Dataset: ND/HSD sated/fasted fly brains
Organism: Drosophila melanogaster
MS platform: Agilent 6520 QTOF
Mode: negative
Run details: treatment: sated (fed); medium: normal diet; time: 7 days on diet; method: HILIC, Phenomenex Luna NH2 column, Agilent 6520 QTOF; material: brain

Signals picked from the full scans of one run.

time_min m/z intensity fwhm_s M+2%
33.05 517.851 8.0e2 37 -
33.05 129.092 6.8e2 51 -
33.07 457.829 1.1e3 25 -
33.07 294.886 8.6e2 12 -
33.07 212.911 8.3e2 7 -
33.08 723.989 6.8e2 25 -
33.10 274.882 8.7e2 8 -
33.15 233.048 1.0e3 11 -
33.17 235.179 1.1e3 7 -
33.17 285.048 8.9e2 12 -
33.17 214.909 6.8e2 7 -
33.18 270.882 1.3e3 9 -
33.18 455.837 6.9e2 9 -
33.20 458.830 1.0e3 40 -
33.20 723.478 7.4e2 16 -
33.22 691.970 7.2e2 6 -
33.25 234.923 1.3e3 13 -
33.25 370.868 9.3e2 25 -
33.27 249.024 8.6e2 5 -
33.28 374.850 7.2e2 10 -
33.33 210.925 2.3e3 31 -
33.33 1034.985 6.6e2 16 -
33.35 257.923 9.3e2 9 -
33.38 417.074 7.1e2 6 -
33.40 285.048 8.9e2 15 -
33.43 177.044 7.3e2 16 -
33.45 518.848 1.2e3 84 -
33.47 233.046 9.1e2 15 -
33.50 121.030 8.9e2 8 -
33.52 234.922 9.6e2 16 -
33.52 969.000 7.2e2 47 -
33.55 356.993 8.3e2 23 -
33.58 177.039 9.1e2 17 -
33.62 318.886 9.0e2 15 -
33.62 457.833 7.5e2 8 -
33.65 227.200 6.7e2 22 -
33.67 274.880 9.6e2 37 -
33.67 256.235 6.8e2 26 -
33.68 517.850 8.1e2 38 -
33.68 259.920 7.1e2 19 -
33.70 536.807 8.2e2 90 -
33.70 214.913 8.0e2 39 -
33.70 330.915 7.3e2 35 -
33.73 247.050 8.3e2 32 -
33.75 171.137 1.2e3 4 -
33.78 270.880 1.5e3 34 -
33.78 193.055 9.6e2 31 -
33.87 440.873 8.0e2 13 -
33.88 352.854 1.0e3 11 -
33.88 121.028 7.2e2 23 -
33.90 691.970 6.8e2 10 -
33.97 285.099 1.4e3 63 -
33.98 318.886 7.0e2 15 -
34.02 194.935 1.0e3 8 -
34.02 274.880 9.1e2 35 -
34.02 1031.989 7.6e2 8 -
34.05 691.975 8.7e2 66 -
34.08 535.808 8.0e2 56 -
34.13 435.088 7.1e2 10 -
34.15 440.875 7.4e2 4 -
34.17 247.045 9.3e2 15 -
34.17 259.919 8.3e2 15 -
34.20 356.993 9.5e2 10 -
34.20 150.937 7.1e2 19 -
34.22 194.939 1.5e3 42 -
34.23 227.200 9.3e2 19 -
34.25 412.824 1.3e3 101 -
34.28 312.907 1.1e3 19 -
34.28 177.042 7.7e2 40 -
34.28 121.030 7.2e2 29 -
34.32 253.020 7.9e2 18 -
34.32 257.922 7.8e2 25 -
34.33 285.048 1.3e3 16 -
34.35 440.869 8.2e2 16 -
34.35 212.913 7.7e2 76 -
34.35 318.889 7.2e2 35 -
34.42 129.094 6.6e2 16 -
34.48 177.043 8.0e2 7 -
34.50 194.937 1.2e3 14 -
34.52 121.031 9.1e2 12 -
34.55 435.083 1.2e3 25 -
34.57 214.914 8.1e2 38 -
34.58 352.857 1.4e3 71 -
34.58 233.044 9.3e2 65 -
34.58 457.829 8.4e2 79 -
34.58 311.905 7.1e2 44 -
34.62 274.880 1.0e3 67 -
34.62 114.926 8.2e2 27 -
34.62 257.925 7.9e2 14 -
34.62 533.806 6.8e2 14 -
34.65 370.868 1.0e3 137 -
34.65 293.891 1.0e3 23 -
34.65 150.936 1.0e3 41 -
34.65 137.936 6.9e2 17 -
34.65 364.889 6.7e2 13 -
34.67 120.039 8.4e2 28 -
34.67 552.815 7.5e2 8 -
34.67 209.066 7.2e2 29 -
34.68 186.973 7.5e2 27 -
34.70 177.040 1.1e3 26 -
34.72 176.930 7.2e2 24 -
34.73 283.264 1.6e3 55 -
34.73 233.047 8.5e2 8 -
34.73 535.809 7.5e2 25 -
34.77 247.047 1.1e3 24 -
34.77 318.888 7.8e2 7 -
34.78 249.018 9.8e2 9 -
34.78 257.927 8.4e2 12 -
34.78 253.019 7.2e2 33 -
34.85 958.981 7.5e2 13 -
34.85 259.919 7.4e2 17 -
34.85 176.929 7.4e2 26 -
34.87 233.046 1.0e3 35 -
34.87 138.940 9.1e2 28 -
34.87 253.022 7.1e2 13 -
34.88 435.082 1.2e3 13 -
34.88 177.044 7.7e2 10 -
34.90 247.051 1.2e3 6 -
34.90 318.890 7.1e2 23 -
34.92 212.913 7.3e2 28 -
34.97 199.172 7.7e2 18 -
34.98 247.046 1.2e3 9 -
34.98 417.075 8.1e2 5 -
34.98 314.903 7.0e2 11 -
35.02 186.974 6.8e2 19 -
35.05 285.046 1.2e3 54 -
35.10 293.893 8.2e2 22 -
35.10 141.015 8.1e2 24 -
35.10 253.020 7.5e2 20 -
35.10 121.032 7.1e2 25 -
35.10 1034.991 7.0e2 68 -
35.12 156.946 1.3e3 78 -
35.12 214.912 7.1e2 18 -
35.13 440.872 7.6e2 74 -
35.17 171.136 1.2e3 8 -
35.17 312.906 1.1e3 52 -
35.17 293.887 9.1e2 10 -
35.17 380.904 7.6e2 37 -
35.17 294.888 6.8e2 21 -
35.18 358.880 8.8e2 21 -
35.20 121.030 8.7e2 40 -
35.23 414.875 1.1e3 10 -
35.25 691.975 1.0e3 52 -
35.27 199.170 8.0e2 67 -
35.27 374.852 6.9e2 18 -
35.30 518.850 9.9e2 37 -
35.32 227.201 8.5e2 38 -
35.33 414.867 1.2e3 7 -
35.33 233.044 1.0e3 9 -
35.33 177.040 9.1e2 12 -
35.38 247.049 1.0e3 9 -
35.40 312.908 9.3e2 14 -
35.40 177.043 7.8e2 10 -
35.47 283.263 1.3e3 7 -
35.52 552.817 6.9e2 80 -
35.57 312.904 1.0e3 6 -
35.58 476.837 8.9e2 6 -
35.58 518.848 7.4e2 36 -
35.60 177.041 9.0e2 24 -
35.60 129.092 8.5e2 52 -
35.62 208.070 2.1e3 68 -
35.62 578.813 8.2e2 47 -
35.63 156.946 1.5e3 24 -
35.63 234.923 1.4e3 153 -
35.63 414.873 1.2e3 45 -
35.63 115.077 1.1e3 56 -
35.63 958.971 8.7e2 110 -
35.63 259.921 8.6e2 35 -
35.63 138.020 7.4e2 13 -
35.63 330.914 7.2e2 42 -
35.65 997.013 1.1e3 127 -
35.65 120.039 1.1e3 8 -
35.65 114.926 9.0e2 12 -
35.65 318.887 8.9e2 32 -
35.65 212.912 8.3e2 31 -
35.65 134.972 7.5e2 34 -
35.65 364.890 7.4e2 76 -
35.67 285.099 1.8e3 106 -
35.67 312.908 1.2e3 11 -
35.67 247.047 1.2e3 13 -
35.67 214.911 1.2e3 9 -
35.67 235.181 9.6e2 63 -
35.67 209.068 8.6e2 30 -
35.67 135.971 7.6e2 17 -
35.67 287.912 7.1e2 20 -
35.68 283.266 1.6e3 42 -
35.68 285.047 1.3e3 14 -
35.68 352.858 1.2e3 32 -
35.68 150.935 1.2e3 14 -
35.68 260.919 6.9e2 17 -
35.72 288.909 2.1e3 99 -
35.72 983.995 1.3e3 43 -
35.72 174.059 7.1e2 35 -
35.72 227.202 6.8e2 28 -
35.73 194.939 1.7e3 121 -
35.73 270.881 1.7e3 72 -
35.73 233.924 1.5e3 30 -
35.73 274.880 1.2e3 22 -
35.73 186.973 7.9e2 17 -
35.73 294.887 7.5e2 15 -
35.73 257.928 7.0e2 8 -
35.75 233.045 1.3e3 31 -
35.75 274.882 7.6e2 20 -
35.75 176.929 7.3e2 33 -
35.77 435.084 1.6e3 14 -
35.77 121.030 8.5e2 26 -
35.77 141.016 7.4e2 38 -
35.77 417.074 7.1e2 19 -
35.78 171.139 1.3e3 168 -
35.78 352.856 1.1e3 18 -
35.82 310.901 1.6e3 40 -
35.85 285.044 8.7e2 8 -
35.88 177.043 7.1e2 9 -
35.97 174.953 1.8e3 9 -
36.00 285.049 8.8e2 23 -
36.00 311.907 8.0e2 8 -
36.03 247.049 1.1e3 29 -
36.05 257.924 1.0e3 57 -
36.08 398.862 1.0e3 52 -
36.08 417.077 9.2e2 7 -
36.08 199.171 7.1e2 15 -
36.08 330.917 7.1e2 34 -
36.10 352.856 9.0e2 17 -
36.10 233.043 8.9e2 8 -
36.10 150.937 7.3e2 22 -
36.12 156.947 1.0e3 23 -
36.12 287.912 6.7e2 46 -
36.13 358.879 7.7e2 15 -
36.20 209.069 6.8e2 8 -
36.22 233.046 1.1e3 29 -
36.22 156.946 8.4e2 23 -
36.27 414.874 1.0e3 12 -
36.35 247.046 1.2e3 12 -
36.38 186.973 6.8e2 10 -
36.45 234.922 1.2e3 42 -
36.55 249.023 9.7e2 20 -
36.57 691.978 1.1e3 16 -
36.60 475.837 9.2e2 6 -
36.60 358.880 8.7e2 5 -
36.62 352.859 8.9e2 30 -
36.63 210.927 1.9e3 5 -
36.63 270.879 1.1e3 6 -
36.67 234.924 9.7e2 24 -
36.67 257.925 6.8e2 9 -
36.73 475.844 9.0e2 5 -
36.77 270.882 9.7e2 8 -
36.88 209.066 9.2e2 6 -
36.90 285.043 7.5e2 10 -
36.92 234.921 1.1e3 9 -
